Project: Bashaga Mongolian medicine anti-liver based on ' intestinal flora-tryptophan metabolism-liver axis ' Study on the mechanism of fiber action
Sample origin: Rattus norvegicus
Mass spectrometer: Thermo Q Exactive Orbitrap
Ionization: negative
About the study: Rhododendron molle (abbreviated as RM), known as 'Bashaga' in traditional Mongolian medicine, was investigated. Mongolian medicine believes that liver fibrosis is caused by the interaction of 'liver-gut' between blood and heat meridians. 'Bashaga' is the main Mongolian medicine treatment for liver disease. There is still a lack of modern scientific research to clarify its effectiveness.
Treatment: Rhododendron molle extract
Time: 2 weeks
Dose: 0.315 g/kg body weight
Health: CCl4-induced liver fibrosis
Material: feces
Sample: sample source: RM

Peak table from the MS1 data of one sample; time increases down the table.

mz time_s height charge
157.0106 639 3.9e4 -
571.5125 639 3.3e4 -
118.9255 642 3.9e5 -
137.0231 642 1.6e5 -
454.2260 642 1.1e5 -
477.3039 642 9.5e4 -
760.5166 642 9.2e4 -
382.1449 642 8.8e4 -
351.1476 642 8.6e4 -
339.1992 642 8.4e4 -
295.9223 642 7.9e4 -
762.5317 642 6.1e4 -
302.9567 642 5.4e4 -
486.9024 642 4.0e4 -
129.0544 642 3.5e4 -
163.1107 644 4.6e5 -
354.3008 644 4.0e5 1
116.9237 644 1.5e5 -
253.1441 644 1.4e5 -
471.3473 644 9.6e4 -
401.9251 644 8.5e4 -
511.2737 644 8.4e4 -
418.9151 644 8.0e4 -
286.8835 644 6.6e4 -
376.8523 644 5.6e4 -
371.8609 644 5.3e4 -
196.0244 644 5.0e4 -
426.3010 646 4.0e5 -
429.1946 646 1.2e5 -
340.2848 646 1.1e5 -
353.2308 646 1.0e5 -
367.9177 646 5.8e4 -
212.9101 646 4.5e4 -
130.0398 646 4.4e4 -
453.1939 646 3.9e4 -
159.9852 646 3.3e4 -
352.2853 648 2.2e5 1
389.3058 648 2.1e5 -
397.3319 648 1.2e5 -
570.5095 648 9.8e4 -
699.3189 648 6.8e4 -
489.2308 648 6.5e4 -
238.8351 648 6.1e4 -
136.8618 648 5.6e4 -
224.8028 648 4.8e4 -
360.9157 648 3.4e4 -
142.0398 648 3.2e4 -
443.3166 650 7.1e4 -
207.1018 650 4.6e4 -
343.9252 650 3.7e4 -
339.1477 652 3.6e5 -
461.3634 652 2.9e5 1
360.1161 652 2.3e5 -
461.3273 652 1.6e5 -
201.8581 652 1.4e5 -
509.0546 652 1.3e5 -
279.0093 652 1.3e5 -
370.9441 652 1.2e5 -
197.9623 652 1.0e5 -
121.9427 652 8.9e4 -
663.3563 652 7.4e4 -
185.9678 652 7.1e4 -
274.8851 652 6.2e4 -
469.9124 652 5.2e4 -
513.2881 652 5.0e4 -
251.0920 652 4.9e4 -
386.2732 654 4.4e5 -
310.2386 654 3.9e5 -
333.9378 654 1.3e5 -
193.0861 654 1.0e5 -
445.3321 654 9.5e4 -
346.9965 654 9.2e4 -
555.2780 654 9.0e4 -
457.3323 654 7.5e4 -
465.3944 654 7.2e4 -
117.0179 654 5.9e4 -
116.8939 654 5.8e4 -
213.0145 654 5.1e4 -
352.9055 654 4.9e4 -
160.9344 657 1.5e5 -
209.0659 657 1.0e5 -
590.4496 657 7.4e4 -
178.8391 657 6.3e4 -
118.9255 659 5.7e5 -
248.9601 659 5.4e5 -
439.2461 659 5.1e5 1
439.3788 659 5.1e5 1
398.1317 659 4.6e5 -
555.2409 659 4.4e5 -
316.9476 659 3.8e5 -
604.5068 659 3.5e5 1
514.1509 659 3.5e5 -
395.1527 659 3.5e5 -
195.9967 659 3.3e5 -
431.1921 659 3.1e5 -
134.8956 659 2.6e5 1
781.3039 659 2.4e5 1
285.9667 659 2.3e5 -
180.9720 659 2.3e5 -
194.9049 659 2.1e5 -
462.1408 659 2.0e5 -
384.9352 659 2.0e5 -
353.9540 659 2.0e5 -
587.4994 659 1.9e5 -
539.3045 659 1.8e5 -
115.9151 659 1.7e5 -
452.9227 659 1.5e5 -
105.9590 659 1.5e5 -
495.3143 659 1.5e5 -
427.1787 659 1.4e5 -
237.0611 659 1.3e5 -
523.3049 659 1.3e5 -
329.0278 659 1.3e5 -
328.0517 659 1.3e5 -
279.2327 659 1.3e5 -
471.3474 659 1.2e5 -
668.4551 659 1.2e5 -
507.3669 659 1.2e5 -
521.2935 659 1.0e5 -
469.3318 659 8.3e4 -
568.5307 659 8.2e4 -
180.8391 659 7.5e4 -
522.2965 659 7.5e4 -
687.4682 659 7.3e4 -
331.9721 659 7.3e4 -
588.4658 659 6.8e4 -
537.3201 659 6.8e4 -
405.2311 659 4.7e4 -
602.4447 659 4.5e4 -
615.4943 659 3.8e4 -
323.9088 659 3.4e4 -
458.2943 661 5.9e5 1
602.2390 661 1.9e5 -
146.9205 661 1.8e5 -
301.0326 661 1.8e5 -
573.2886 661 1.5e5 -
116.9228 661 1.2e5 -
609.4719 661 9.2e4 -
263.9849 661 9.0e4 -
511.3062 661 8.8e4 -
617.5095 661 8.5e4 -
421.9416 661 7.6e4 -
136.0251 661 7.6e4 -
273.0383 661 3.5e4 -
575.2671 663 5.1e5 1
475.3789 663 1.8e5 -
499.3049 663 1.5e5 -
473.3629 663 1.5e5 -
356.0469 663 1.3e5 -
176.8423 663 1.2e5 -
137.0092 663 8.6e4 -
543.3311 663 7.9e4 -
116.8929 663 6.1e4 -
153.0042 663 5.1e4 -
417.3371 665 5.7e5 1
426.1198 665 3.7e5 -
365.2363 665 2.7e5 -
434.3352 665 2.2e5 -
467.3274 665 2.0e5 1
115.9154 665 1.9e5 -
265.9503 665 1.3e5 -
686.4655 665 1.1e5 -
350.9277 665 1.1e5 -
524.3584 665 1.1e5 -
116.9306 665 9.2e4 -
282.9406 665 6.9e4 -
480.3328 665 6.2e4 -
540.3069 665 6.1e4 -
149.0092 665 5.7e4 -
592.4661 667 1.8e5 1
399.1842 667 1.6e5 -
463.3791 667 1.1e5 -
118.8983 667 8.5e4 -
748.9303 667 6.1e4 -
134.8880 667 5.8e4 -
495.3463 667 5.7e4 -
541.3190 667 5.1e4 -
239.1285 667 4.9e4 -
505.3743 669 3.3e5 -
119.9456 669 1.7e5 -
217.8532 669 1.1e5 -
387.9342 669 6.8e4 -
302.9566 669 6.0e4 -
214.9526 669 5.7e4 -
152.8855 669 4.6e4 -
130.0398 669 3.6e4 -
461.3634 672 2.2e5 -
363.9869 672 9.9e4 -
375.1844 672 9.6e4 -
352.9049 672 4.4e4 -
324.8129 672 4.2e4 -
115.9263 672 4.1e4 -
100.9240 672 4.0e4 -
106.0397 674 4.5e5 -
429.1734 674 2.9e5 -
412.2886 674 1.5e5 -
116.9237 674 9.6e4 -
613.4432 674 9.1e4 1
587.4306 674 5.7e4 -
145.0499 674 5.5e4 -
183.9333 674 5.1e4 -
676.4389 674 4.5e4 -
566.3537 676 2.0e5 -
367.2636 676 8.2e4 -
295.9224 676 7.0e4 -
426.8005 676 5.4e4 -
377.1998 676 4.9e4 -
367.1575 676 4.8e4 -
289.9020 676 4.3e4 -
405.1733 678 4.8e5 -
313.2380 678 3.6e5 -
367.9179 678 7.7e4 -
376.8525 678 4.7e4 -
238.8350 678 4.5e4 -
425.3630 678 4.5e4 -
212.9101 678 4.3e4 -
393.8426 678 4.0e4 -
142.9229 678 3.8e4 -
567.4620 680 3.2e5 1
325.2744 680 1.0e5 -
125.9275 680 7.1e4 -
199.9108 680 5.2e4 -
359.1894 680 4.5e4 -
459.8570 680 4.1e4 -
340.2852 682 9.8e4 -
324.2540 684 1.4e5 -
399.8557 684 7.5e4 -
314.8343 684 4.9e4 -
493.7681 684 4.8e4 -
357.8889 684 4.8e4 -
174.0008 684 4.6e4 -
700.9068 684 4.5e4 -
544.8352 684 4.1e4 -
286.8835 687 1.2e5 -
443.3161 687 9.5e4 -
479.2829 687 9.2e4 -
223.8402 687 7.2e4 -
541.8155 687 7.2e4 -
367.2460 687 6.3e4 -
408.7903 687 6.1e4 -
435.9053 687 5.0e4 -
119.0237 687 3.7e4 -
417.3370 689 4.0e5 1
222.8401 689 2.8e5 -
380.3165 689 2.1e5 -
198.8635 689 1.9e5 -
269.2118 689 1.9e5 -
463.3425 689 1.9e5 -
468.2418 689 1.1e5 -
323.8128 689 1.0e5 -
230.9005 689 1.0e5 -
116.9214 689 9.8e4 -
517.2613 689 7.7e4 -
374.8793 689 7.5e4 -
602.2387 689 7.3e4 -
431.3123 689 6.7e4 -
626.7925 689 6.5e4 -
499.3095 689 6.5e4 -
244.8482 689 5.6e4 -
332.9318 689 5.3e4 -
397.8131 689 4.5e4 -
203.9037 689 4.5e4 -
266.9846 689 3.8e4 -
201.8581 691 4.5e5 -
314.8783 691 2.0e5 -
284.8409 691 1.8e5 1
456.8386 691 1.5e5 -
202.8564 691 1.2e5 -
484.8332 691 9.1e4 -
554.8631 691 6.3e4 -
656.8299 691 6.2e4 -
404.9242 691 5.1e4 -
478.8204 691 4.3e4 -
371.8609 693 1.6e5 -
481.2984 693 9.9e4 -
202.9054 693 9.5e4 -
310.8414 693 6.9e4 -
227.9059 693 5.9e4 -
764.8997 693 5.0e4 -
569.8097 693 4.7e4 -
204.9237 693 4.4e4 -
183.9157 693 4.4e4 -
219.8715 693 4.2e4 -
234.8192 695 5.5e5 -
545.2570 695 4.9e5 -
530.3091 695 2.4e5 -
571.8535 695 1.8e5 -
115.9150 695 1.8e5 -
180.8408 695 1.0e5 -
134.8878 695 8.2e4 -
106.0397 695 8.0e4 -
621.4718 695 7.6e4 -
173.9645 695 7.4e4 -
209.0659 695 5.9e4 -
237.8165 695 5.6e4 -
134.9351 695 5.5e4 -
220.8723 695 4.4e4 -
528.2416 697 4.9e5 1
150.8883 697 2.9e5 -
138.8888 697 2.3e5 -
248.9213 697 2.2e5 -
236.8165 697 1.8e5 -
118.8982 697 1.8e5 -
153.8674 697 1.8e5 -
596.2864 697 1.7e5 -
399.1835 697 1.6e5 -
178.8427 697 1.6e5 -
235.8194 697 1.3e5 -
194.9049 697 1.2e5 -
721.3972 697 1.1e5 -
155.8644 697 1.0e5 -
218.8243 697 1.0e5 -
295.2275 697 1.0e5 -
199.8040 697 9.9e4 -
195.8099 697 9.4e4 -
684.4667 697 8.4e4 -
232.8249 697 8.2e4 -
221.8739 697 8.0e4 -
625.5141 697 7.8e4 -
120.8953 697 6.4e4 -
255.7906 697 6.4e4 -
245.9026 697 4.8e4 -
527.3030 697 4.4e4 -
355.3213 697 3.2e4 -
497.2937 699 4.4e5 -
133.9223 699 1.9e5 -
204.9312 699 1.2e5 -
259.9501 699 1.2e5 -
495.2781 699 1.0e5 1
187.9409 699 9.8e4 -
180.9993 699 8.7e4 -
102.9364 699 6.4e4 -
394.3322 701 4.8e5 1
617.5100 701 4.3e5 1
615.4944 701 3.8e5 1
142.9277 701 3.4e5 -
118.9255 701 3.3e5 -
327.2900 701 2.8e5 -
494.2577 701 2.7e5 1
589.4466 701 2.4e5 1
570.5089 701 2.0e5 -
491.3123 701 1.8e5 -
513.2924 701 1.2e5 -
613.4429 701 7.8e4 -
160.9343 701 7.3e4 -
405.2306 701 6.3e4 -
600.5199 701 5.5e4 -
115.9152 704 2.7e5 -
102.9306 704 2.6e5 -
115.9248 704 1.1e5 -
202.9281 704 9.4e4 -
136.8618 704 6.0e4 -
519.2778 708 5.6e5 -
455.3291 708 2.3e5 -
425.3059 708 2.2e5 -
545.2935 708 2.2e5 1
253.7934 708 1.1e5 -
115.8853 708 9.3e4 -
100.9245 708 4.8e4 -
134.9205 708 4.7e4 -
457.3276 710 2.4e5 -
180.8412 710 8.4e4 -
764.9002 710 5.8e4 -
171.9094 710 5.0e4 -
379.1789 712 4.5e5 1
417.3371 712 3.2e5 -
524.3570 712 2.5e5 -
720.5156 712 2.3e5 -
455.3525 712 1.6e5 -
431.1898 712 1.5e5 -
116.9237 712 1.3e5 -
507.3658 712 1.2e5 -
507.3142 712 1.1e5 -
136.0252 712 9.9e4 -
464.1567 712 7.2e4 -
553.3196 712 6.9e4 -
653.5100 712 6.3e4 -
537.3253 712 5.1e4 -
137.0092 714 3.6e5 -
573.4513 714 2.1e5 1
652.4415 714 1.4e5 -
163.9108 714 1.4e5 -
146.9710 714 1.3e5 -
159.8856 714 1.2e5 -
134.8638 714 8.9e4 -
525.2878 714 8.8e4 -
163.9167 714 7.6e4 -
245.0022 714 7.3e4 -
655.4603 714 3.7e4 -
459.8572 714 3.4e4 -
591.4622 716 4.0e5 -
160.0239 716 3.8e5 -
117.9238 716 3.5e5 -
521.2572 716 3.4e5 -
631.5258 716 3.4e5 1
216.8796 716 2.2e5 -
177.9075 716 1.2e5 -
218.8760 716 1.2e5 -
115.9524 716 1.1e5 -
130.9276 716 9.9e4 -
